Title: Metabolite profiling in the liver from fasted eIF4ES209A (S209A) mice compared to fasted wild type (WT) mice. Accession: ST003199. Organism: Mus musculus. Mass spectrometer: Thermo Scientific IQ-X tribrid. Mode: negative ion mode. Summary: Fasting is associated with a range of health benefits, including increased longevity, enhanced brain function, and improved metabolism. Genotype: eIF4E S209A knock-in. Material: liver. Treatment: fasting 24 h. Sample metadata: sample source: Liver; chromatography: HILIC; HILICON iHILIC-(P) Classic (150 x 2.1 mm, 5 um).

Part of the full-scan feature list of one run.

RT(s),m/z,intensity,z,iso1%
278,360.072,1.9e5,1,12
280,196.073,5.5e5,1,8
280,217.083,3.3e5,1,8
283,189.041,1.3e6,1,7
284,146.046,7.2e5,1,5
284,231.099,3.4e5,1,9
286,75.009,2.4e5,-,-
288,283.069,2.4e5,1,9
292,187.073,3.3e6,1,8
292,178.041,3.7e5,2,11
292,201.113,2.7e5,1,10
292,103.015,2.6e5,1,2
294,357.089,4.1e6,1,13
294,715.186,2.9e5,1,28
298,130.087,7.6e6,1,0
298,131.091,5.1e5,1,2
300,222.765,2.5e5,-,-
300,224.763,1.9e5,-,-
300,270.946,1.8e5,-,-
300,272.944,1.8e5,-,-
301,80.917,6.2e5,-,-
301,78.919,5.5e5,-,-
301,116.072,4.0e5,-,-
301,142.917,2.3e5,-,-
301,140.919,2.2e5,-,-
303,185.022,3.1e6,1,4
306,155.046,2.7e6,1,6
306,116.072,2.1e6,1,5
306,178.072,9.2e5,1,6
306,102.056,2.0e5,1,5
306,224.166,2.0e5,1,15
309,267.074,6.2e6,1,11
309,135.031,2.2e5,1,5
312,686.142,1.1e6,1,26
312,342.567,6.3e5,2,25
314,130.087,4.2e6,1,6
317,216.099,2.6e5,1,9
318,151.026,7.2e6,1,6
318,199.098,3.0e5,1,10
321,148.044,1.1e6,1,5
